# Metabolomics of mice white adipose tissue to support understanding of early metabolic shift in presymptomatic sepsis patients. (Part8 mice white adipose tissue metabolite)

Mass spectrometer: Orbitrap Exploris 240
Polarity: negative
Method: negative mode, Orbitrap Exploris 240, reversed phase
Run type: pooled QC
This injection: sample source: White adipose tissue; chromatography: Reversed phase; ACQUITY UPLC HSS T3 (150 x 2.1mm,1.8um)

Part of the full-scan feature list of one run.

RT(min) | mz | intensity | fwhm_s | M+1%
4.94 | 297.827 | 4.6e4 | 14 | -
4.94 | 349.836 | 3.2e4 | 14 | -
4.97 | 211.918 | 2.1e5 | 13 | -
4.97 | 123.902 | 1.6e5 | 25 | -
4.97 | 238.875 | 1.3e5 | 13 | -
4.97 | 187.873 | 1.2e5 | 13 | -
4.97 | 293.885 | 1.1e5 | 13 | -
4.97 | 656.715 | 9.5e4 | 13 | -
4.97 | 248.904 | 8.6e4 | 14 | -
4.97 | 123.878 | 8.3e4 | 14 | -
4.97 | 213.915 | 6.4e4 | 14 | -
4.97 | 265.890 | 5.9e4 | 13 | -
4.97 | 119.908 | 5.4e4 | 4 | -
4.97 | 122.894 | 5.3e4 | 13 | -
4.97 | 230.843 | 4.4e4 | 14 | -
4.97 | 157.899 | 4.1e4 | 12 | -
4.97 | 285.853 | 4.1e4 | 13 | -
4.97 | 533.775 | 3.9e4 | 23 | -
4.97 | 171.879 | 3.7e4 | 13 | -
4.97 | 185.875 | 3.7e4 | 5 | -
4.97 | 455.787 | 3.5e4 | 36 | 38
4.97 | 463.793 | 3.3e4 | 18 | -
4.98 | 100.934 | 2.1e5 | 5 | -
4.98 | 219.863 | 1.6e5 | 13 | -
4.98 | 209.834 | 1.5e5 | 13 | -
4.98 | 173.926 | 9.0e4 | 15 | -
4.98 | 189.870 | 7.9e4 | 14 | -
4.98 | 195.811 | 7.3e4 | 13 | -
4.98 | 165.844 | 5.5e4 | 13 | -
4.98 | 279.905 | 4.2e4 | 10 | -
4.99 | 476.093 | 1.6e5 | 2 | -
4.99 | 199.805 | 4.5e4 | 13 | -
5.00 | 133.907 | 8.3e4 | 3 | -
5.00 | 252.916 | 7.6e4 | 14 | -
5.00 | 325.989 | 5.3e4 | 3 | -
5.00 | 229.902 | 4.1e4 | 15 | -
5.00 | 210.879 | 3.5e4 | 13 | -
5.01 | 286.188 | 1.1e5 | 3 | -
5.04 | 399.972 | 3.4e4 | 3 | -
5.05 | 305.047 | 1.7e5 | 2 | -
5.05 | 427.915 | 1.5e5 | 3 | 13
5.05 | 335.061 | 1.5e5 | 3 | -
5.05 | 588.066 | 1.2e5 | 2 | -
5.05 | 414.945 | 9.2e4 | 3 | -
5.05 | 339.838 | 8.5e4 | 8 | -
5.05 | 113.989 | 8.1e4 | 3 | -
5.05 | 395.932 | 7.5e4 | 3 | -
5.05 | 383.043 | 6.7e4 | 3 | -
5.05 | 431.063 | 5.9e4 | 2 | -
5.05 | 210.950 | 5.1e4 | 29 | -
5.05 | 431.909 | 4.5e4 | 2 | -
5.05 | 480.992 | 4.4e4 | 3 | -
5.05 | 410.000 | 4.0e4 | 3 | -
5.05 | 479.983 | 3.9e4 | 3 | -
5.05 | 228.960 | 3.9e4 | 30 | -
5.05 | 434.986 | 3.8e4 | 3 | -
5.05 | 397.031 | 3.7e4 | 3 | -
5.05 | 189.940 | 3.1e4 | 3 | -
5.06 | 512.929 | 1.0e5 | 3 | -
5.06 | 366.998 | 7.2e4 | 3 | -
5.06 | 466.923 | 5.3e4 | 3 | -
5.06 | 658.859 | 3.6e4 | 3 | -
5.09 | 625.161 | 5.9e4 | 3 | -
5.10 | 267.098 | 6.0e4 | 2 | -
5.10 | 242.852 | 3.6e4 | 25 | -
5.12 | 282.085 | 1.7e5 | 3 | -
5.12 | 453.786 | 6.2e4 | 26 | -
5.12 | 237.934 | 6.0e4 | 7 | 21
5.13 | 123.902 | 1.3e5 | 26 | -
5.13 | 199.899 | 9.8e4 | 26 | -
5.13 | 153.913 | 8.5e4 | 25 | -
5.13 | 173.926 | 8.0e4 | 6 | -
5.13 | 293.885 | 8.0e4 | 6 | -
5.13 | 189.871 | 7.9e4 | 15 | -
5.13 | 303.913 | 7.7e4 | 25 | -
5.13 | 187.109 | 6.8e4 | 3 | -
5.13 | 283.856 | 6.2e4 | 6 | -
5.13 | 91.912 | 6.0e4 | 26 | -
5.13 | 119.908 | 4.8e4 | 6 | -
5.13 | 143.884 | 4.6e4 | 6 | -
5.13 | 230.843 | 4.2e4 | 8 | -
5.13 | 199.805 | 4.0e4 | 6 | -
5.13 | 202.073 | 3.3e4 | 3 | -
5.14 | 163.847 | 1.6e5 | 6 | -
5.14 | 346.057 | 1.5e5 | 2 | -
5.14 | 238.875 | 1.1e5 | 7 | -
5.14 | 148.879 | 8.9e4 | 15 | -
5.14 | 144.923 | 8.3e4 | 17 | -
5.14 | 123.878 | 7.7e4 | 6 | -
5.14 | 195.811 | 7.2e4 | 7 | -
5.14 | 228.846 | 6.9e4 | 6 | -
5.15 | 398.001 | 9.6e4 | 3 | -
5.15 | 408.030 | 4.1e4 | 3 | -
5.15 | 150.877 | 3.6e4 | 6 | -
5.16 | 257.819 | 8.4e4 | 16 | -
5.16 | 376.066 | 7.5e4 | 3 | -
5.16 | 157.863 | 3.3e4 | 7 | -
5.16 | 223.840 | 3.2e4 | 26 | -
5.18 | 235.082 | 9.8e4 | 3 | -
5.18 | 255.822 | 8.8e4 | 16 | -
5.18 | 273.065 | 3.2e4 | 4 | -
5.19 | 256.955 | 1.3e5 | 32 | -
5.19 | 411.920 | 1.2e5 | 3 | -
5.19 | 413.917 | 1.1e5 | 3 | -
5.19 | 134.988 | 9.7e4 | 120 | -
5.19 | 453.960 | 6.0e4 | 3 | -
5.19 | 398.950 | 5.3e4 | 3 | -
5.19 | 367.047 | 4.4e4 | 3 | -
5.19 | 379.937 | 4.0e4 | 3 | -
5.19 | 340.836 | 3.5e4 | 32 | -
5.20 | 335.862 | 5.5e4 | 26 | -
5.20 | 476.776 | 5.1e4 | 26 | -
5.21 | 899.030 | 4.0e4 | 3 | 101
5.22 | 459.996 | 1.3e5 | 3 | -
5.22 | 559.922 | 8.6e4 | 3 | -
5.22 | 504.994 | 7.5e4 | 3 | -
5.22 | 494.966 | 5.5e4 | 3 | -
5.22 | 382.054 | 5.3e4 | 3 | -
5.24 | 187.109 | 2.1e5 | 3 | -
5.25 | 239.903 | 2.0e5 | 60 | -
5.25 | 400.983 | 1.9e5 | 3 | -
5.25 | 411.012 | 1.8e5 | 3 | -
5.25 | 390.954 | 1.3e5 | 3 | -
5.25 | 412.020 | 1.1e5 | 3 | -
5.25 | 392.951 | 8.9e4 | 3 | -
5.25 | 380.082 | 6.8e4 | 3 | -
5.27 | 231.871 | 1.1e5 | 26 | -
5.27 | 275.880 | 5.5e4 | 26 | -
5.27 | 466.817 | 3.6e4 | 25 | -
5.28 | 285.909 | 4.4e4 | 26 | -
5.29 | 187.873 | 1.0e5 | 16 | -
5.29 | 252.916 | 6.5e4 | 16 | -
5.30 | 177.957 | 1.9e5 | 42 | -
5.30 | 219.863 | 1.6e5 | 8 | -
5.30 | 161.850 | 1.5e5 | 8 | -
5.30 | 251.104 | 1.4e5 | 3 | -
5.30 | 209.834 | 1.4e5 | 8 | -
5.30 | 167.928 | 1.4e5 | 25 | -
5.30 | 201.889 | 1.1e5 | 8 | -
5.30 | 197.808 | 1.0e5 | 7 | -
5.30 | 223.902 | 9.8e4 | 17 | -
5.30 | 213.915 | 9.7e4 | 16 | -
5.30 | 133.907 | 8.8e4 | 18 | -
5.30 | 656.715 | 7.2e4 | 10 | -
5.30 | 165.844 | 6.0e4 | 8 | -
5.30 | 242.888 | 5.6e4 | 8 | -
5.30 | 279.905 | 5.6e4 | 5 | -
5.30 | 352.854 | 5.2e4 | 9 | -
5.30 | 240.872 | 4.7e4 | 10 | -
5.30 | 203.886 | 4.6e4 | 7 | -
5.30 | 233.861 | 4.6e4 | 16 | -
5.30 | 157.899 | 4.5e4 | 16 | -
5.30 | 224.895 | 4.4e4 | 8 | -
5.30 | 122.894 | 4.2e4 | 8 | -
5.30 | 169.907 | 3.8e4 | 17 | -
5.30 | 185.875 | 3.8e4 | 10 | -
5.30 | 101.934 | 3.6e4 | 14 | -
5.31 | 465.787 | 9.1e4 | 25 | -
5.31 | 234.924 | 4.6e4 | 18 | -
5.31 | 340.855 | 3.7e4 | 16 | -
5.34 | 397.061 | 2.1e5 | 2 | -
5.34 | 427.991 | 1.4e5 | 3 | -
5.34 | 382.993 | 1.1e5 | 2 | -
5.34 | 417.962 | 1.0e5 | 3 | -
5.34 | 407.933 | 9.7e4 | 3 | -
5.34 | 409.930 | 8.1e4 | 3 | -
5.34 | 834.983 | 5.8e4 | 3 | 92
5.34 | 351.056 | 3.9e4 | 3 | -
5.35 | 360.072 | 1.8e5 | 3 | -
5.35 | 589.932 | 1.5e5 | 3 | -
5.35 | 433.973 | 1.1e5 | 3 | -
5.35 | 504.918 | 1.0e5 | 3 | -
5.35 | 480.967 | 1.0e5 | 3 | -
5.35 | 412.064 | 9.6e4 | 3 | -
5.35 | 460.046 | 7.3e4 | 2 | -
5.35 | 309.110 | 7.2e4 | 3 | -
5.35 | 528.952 | 6.9e4 | 2 | -
5.35 | 511.989 | 5.9e4 | 3 | -
5.35 | 416.847 | 5.2e4 | 25 | -
5.35 | 295.094 | 3.9e4 | 3 | -
5.36 | 128.878 | 2.0e5 | 23 | -
5.36 | 248.887 | 1.1e5 | 21 | -
5.36 | 258.916 | 8.6e4 | 25 | -
5.36 | 240.855 | 7.7e4 | 12 | -
5.36 | 131.035 | 6.5e4 | 3 | -
5.36 | 292.130 | 6.1e4 | 3 | -
5.36 | 579.903 | 5.9e4 | 3 | -
5.36 | 250.884 | 3.9e4 | 19 | -
5.36 | 341.835 | 3.3e4 | 8 | -
5.37 | 164.836 | 1.6e5 | 23 | -
5.37 | 203.906 | 5.2e4 | 25 | -
5.38 | 312.095 | 1.1e5 | 3 | -
5.38 | 193.877 | 9.4e4 | 21 | -
5.38 | 174.829 | 3.4e4 | 10 | -
5.38 | 195.874 | 3.3e4 | 18 | -
5.39 | 221.842 | 1.6e5 | 26 | -
5.39 | 209.834 | 1.2e5 | 8 | -
5.39 | 228.846 | 5.2e4 | 8 | -
5.39 | 521.774 | 5.2e4 | 25 | -
5.39 | 375.843 | 3.4e4 | 25 | -
5.39 | 235.858 | 3.2e4 | 24 | -
5.40 | 289.934 | 4.3e4 | 25 | -
5.40 | 246.965 | 3.9e4 | 9 | -
5.40 | 265.877 | 3.2e4 | 8 | -
5.42 | 243.890 | 5.3e4 | 25 | -
5.42 | 98.907 | 3.7e4 | 18 | -
5.43 | 265.119 | 9.7e4 | 3 | -
5.43 | 226.900 | 5.5e4 | 8 | -
5.44 | 479.988 | 1.8e5 | 3 | -
5.44 | 434.990 | 1.7e5 | 3 | -
5.44 | 170.833 | 1.3e5 | 27 | -
5.44 | 580.921 | 1.2e5 | 3 | -
5.44 | 168.836 | 1.0e5 | 10 | -
5.44 | 471.956 | 8.9e4 | 3 | -
5.44 | 495.907 | 8.3e4 | 3 | -
5.44 | 570.892 | 6.1e4 | 3 | -
5.44 | 424.961 | 5.7e4 | 3 | -
5.44 | 502.978 | 5.6e4 | 3 | -
5.44 | 451.034 | 5.6e4 | 3 | -
5.44 | 210.867 | 3.2e4 | 12 | -
5.44 | 134.875 | 3.2e4 | 21 | -
5.44 | 158.847 | 3.2e4 | 12 | -
5.45 | 183.848 | 1.6e5 | 22 | -
5.45 | 384.988 | 1.2e5 | 3 | -
5.45 | 185.845 | 1.1e5 | 22 | -
5.45 | 238.858 | 9.7e4 | 21 | -
5.45 | 172.830 | 8.5e4 | 27 | -
5.45 | 374.959 | 8.3e4 | 3 | -
5.45 | 149.887 | 8.2e4 | 23 | -
5.45 | 395.017 | 8.0e4 | 3 | -
5.45 | 265.851 | 7.0e4 | 26 | -
5.45 | 438.983 | 6.3e4 | 3 | -
5.45 | 92.920 | 5.5e4 | 25 | -
5.45 | 376.956 | 5.4e4 | 3 | -
5.45 | 185.884 | 4.4e4 | 26 | -
5.45 | 141.868 | 4.3e4 | 25 | -
5.45 | 404.846 | 4.0e4 | 19 | -
5.45 | 155.897 | 3.4e4 | 12 | -
5.46 | 172.868 | 1.8e5 | 26 | -
5.46 | 187.861 | 1.7e5 | 23 | -
5.46 | 189.858 | 1.2e5 | 22 | -
5.46 | 279.099 | 9.4e4 | 3 | -
5.46 | 482.790 | 6.2e4 | 26 | 31
5.46 | 318.798 | 4.5e4 | 9 | -
5.46 | 554.720 | 4.4e4 | 42 | -
5.46 | 204.897 | 3.9e4 | 21 | -
5.46 | 298.835 | 3.7e4 | 27 | -
5.47 | 326.830 | 1.7e5 | 25 | -
5.47 | 197.890 | 1.2e5 | 26 | -
5.47 | 328.827 | 6.6e4 | 25 | -
5.47 | 316.801 | 5.8e4 | 9 | -
5.47 | 203.886 | 5.3e4 | 8 | -
5.47 | 334.864 | 5.0e4 | 26 | -
5.47 | 169.925 | 4.6e4 | 18 | -
5.47 | 472.834 | 4.1e4 | 18 | -
5.47 | 199.887 | 3.6e4 | 25 | -
5.47 | 349.836 | 3.6e4 | 9 | -
5.47 | 159.916 | 3.4e4 | 25 | -
5.48 | 180.973 | 2.0e5 | 27 | -
5.48 | 195.811 | 5.5e4 | 8 | -
5.48 | 174.865 | 3.7e4 | 19 | -
5.49 | 309.013 | 1.8e5 | 2 | -
5.51 | 512.156 | 2.1e5 | 4 | -
5.51 | 685.286 | 2.1e5 | 3 | -
5.51 | 386.039 | 1.5e5 | 4 | -
5.51 | 321.001 | 1.1e5 | 5 | -
5.51 | 480.145 | 1.1e5 | 3 | -
5.51 | 331.030 | 9.7e4 | 4 | -
5.51 | 390.149 | 9.1e4 | 2 | -
5.51 | 335.043 | 8.9e4 | 4 | -
5.51 | 766.040 | 8.1e4 | 3 | 48
5.51 | 457.146 | 7.7e4 | 3 | -
5.51 | 301.989 | 6.9e4 | 3 | -
5.51 | 325.014 | 6.9e4 | 3 | -
5.51 | 473.988 | 6.9e4 | 3 | -
5.51 | 429.977 | 6.8e4 | 4 | -
5.51 | 309.984 | 5.5e4 | 3 | -
5.51 | 265.023 | 5.5e4 | 4 | -
5.51 | 334.097 | 5.0e4 | 4 | -
5.51 | 265.083 | 4.7e4 | 3 | -
5.51 | 465.983 | 4.2e4 | 5 | -
5.51 | 593.108 | 4.0e4 | 3 | -
5.51 | 142.944 | 3.6e4 | 3 | -
5.51 | 316.018 | 3.5e4 | 4 | -
5.51 | 465.954 | 3.3e4 | 3 | -
5.52 | 488.178 | 2.1e5 | 3 | -
5.52 | 437.144 | 1.9e5 | 3 | -
5.52 | 326.060 | 1.8e5 | 3 | -
5.52 | 662.158 | 1.7e5 | 3 | 30
5.52 | 436.135 | 1.4e5 | 3 | -
5.52 | 229.937 | 1.3e5 | 4 | -
5.52 | 603.107 | 1.3e5 | 3 | -
5.52 | 157.931 | 1.2e5 | 4 | -
5.52 | 591.107 | 1.1e5 | 3 | -
5.52 | 570.285 | 1.1e5 | 3 | -
5.52 | 255.045 | 1.1e5 | 3 | -
5.52 | 302.080 | 9.7e4 | 3 | -
5.52 | 316.057 | 9.6e4 | 3 | -
5.52 | 186.934 | 9.0e4 | 3 | -
5.52 | 143.952 | 8.3e4 | 5 | -
5.52 | 262.018 | 8.0e4 | 3 | -
5.52 | 175.942 | 7.9e4 | 5 | -
5.52 | 199.007 | 7.9e4 | 4 | -
5.52 | 305.989 | 7.4e4 | 3 | -
5.52 | 191.020 | 7.2e4 | 3 | -
5.52 | 141.936 | 6.5e4 | 3 | -
5.52 | 306.028 | 6.4e4 | 4 | -
5.52 | 180.034 | 5.9e4 | 5 | -
5.52 | 189.940 | 4.9e4 | 5 | -
5.52 | 203.087 | 4.5e4 | 5 | -
5.52 | 340.008 | 4.1e4 | 3 | -
5.52 | 508.009 | 3.9e4 | 4 | -
5.52 | 343.008 | 3.9e4 | 3 | -
5.52 | 344.007 | 3.7e4 | 4 | -
5.52 | 203.074 | 3.6e4 | 7 | -
5.52 | 737.037 | 3.4e4 | 3 | -
5.52 | 348.009 | 3.2e4 | 3 | -
5.53 | 171.116 | 2.0e5 | 3 | -
5.53 | 162.983 | 1.2e5 | 8 | -
5.53 | 639.247 | 1.1e5 | 3 | -
5.53 | 240.109 | 1.0e5 | 3 | -
5.53 | 125.036 | 9.5e4 | 4 | -
5.53 | 511.133 | 9.0e4 | 3 | -
5.53 | 382.011 | 8.1e4 | 3 | -
5.53 | 346.007 | 7.6e4 | 3 | -
5.53 | 300.066 | 7.3e4 | 3 | -
5.53 | 274.062 | 6.6e4 | 3 | -
5.53 | 405.073 | 6.6e4 | 3 | -
5.53 | 272.048 | 6.5e4 | 4 | -
5.53 | 185.947 | 6.2e4 | 7 | -
5.53 | 110.976 | 5.8e4 | 5 | -
5.53 | 290.057 | 5.2e4 | 3 | -
5.53 | 134.047 | 5.0e4 | 204 | -
5.53 | 448.010 | 4.7e4 | 3 | -
5.53 | 399.172 | 3.8e4 | 3 | -
5.54 | 463.983 | 1.6e5 | 5 | -
5.54 | 267.079 | 1.5e5 | 3 | -
5.54 | 512.122 | 1.3e5 | 3 | -
5.54 | 357.052 | 1.3e5 | 3 | -
5.54 | 399.083 | 1.2e5 | 5 | -
5.54 | 467.124 | 1.1e5 | 3 | -
5.54 | 329.057 | 7.0e4 | 3 | -
5.54 | 384.010 | 5.1e4 | 3 | -
5.54 | 557.155 | 4.3e4 | 3 | -
5.54 | 433.134 | 4.2e4 | 3 | -
5.54 | 531.970 | 3.6e4 | 6 | -
5.54 | 367.027 | 3.4e4 | 4 | -
5.55 | 316.038 | 1.1e5 | 4 | -
5.55 | 320.173 | 6.0e4 | 3 | -
5.55 | 609.913 | 3.9e4 | 4 | -
5.56 | 505.079 | 2.0e5 | 3 | -
5.56 | 550.111 | 2.0e5 | 2 | -
5.56 | 426.089 | 1.1e5 | 3 | -
5.56 | 435.111 | 8.4e4 | 3 | -
5.56 | 112.988 | 4.5e4 | 6 | -
5.57 | 289.945 | 2.1e5 | 3 | -
5.57 | 467.933 | 1.8e5 | 3 | -
5.57 | 291.942 | 1.3e5 | 3 | -
5.57 | 288.937 | 1.1e5 | 3 | -
5.57 | 301.971 | 1.1e5 | 3 | -
5.57 | 355.000 | 9.7e4 | 3 | -
5.57 | 455.932 | 9.2e4 | 3 | -
5.57 | 312.951 | 8.4e4 | 3 | -
5.57 | 422.987 | 8.2e4 | 3 | -
5.57 | 254.976 | 8.2e4 | 3 | -
5.57 | 290.934 | 8.1e4 | 3 | -
5.57 | 300.963 | 7.7e4 | 3 | -
5.57 | 377.989 | 7.7e4 | 3 | -
5.57 | 630.866 | 5.9e4 | 3 | -
5.57 | 321.972 | 5.7e4 | 3 | -
5.57 | 147.045 | 5.1e4 | 3 | -
5.57 | 324.914 | 5.0e4 | 3 | -
5.57 | 426.930 | 4.9e4 | 3 | -
5.57 | 253.967 | 4.0e4 | 3 | -
5.57 | 164.895 | 3.1e4 | 6 | -
5.58 | 256.955 | 1.4e5 | 63 | -
5.58 | 247.112 | 1.3e5 | 3 | -
5.58 | 133.907 | 8.3e4 | 3 | -
5.58 | 158.908 | 7.5e4 | 5 | -
5.59 | 141.913 | 4.6e4 | 32 | -
5.59 | 344.866 | 3.1e4 | 18 | -
5.61 | 168.836 | 9.8e4 | 64 | -
5.61 | 275.880 | 6.0e4 | 67 | -
5.61 | 174.829 | 4.3e4 | 52 | -
5.62 | 170.833 | 1.6e5 | 67 | -
5.62 | 197.808 | 1.0e5 | 37 | -
5.62 | 246.965 | 4.8e4 | 37 | -
5.62 | 258.146 | 3.8e4 | 3 | -
5.62 | 259.816 | 3.5e4 | 26 | -
5.63 | 815.943 | 3.4e4 | 3 | -
5.64 | 210.950 | 5.1e4 | 15 | -
5.64 | 201.124 | 4.1e4 | 3 | -
5.65 | 293.114 | 1.9e5 | 3 | -
5.65 | 221.842 | 1.7e5 | 53 | -
5.65 | 231.871 | 1.1e5 | 68 | -
5.66 | 172.830 | 8.6e4 | 65 | -
5.66 | 267.848 | 4.6e4 | 35 | -
5.66 | 309.857 | 3.3e4 | 59 | -
5.66 | 263.866 | 3.3e4 | 26 | -
5.67 | 279.135 | 1.6e5 | 3 | -
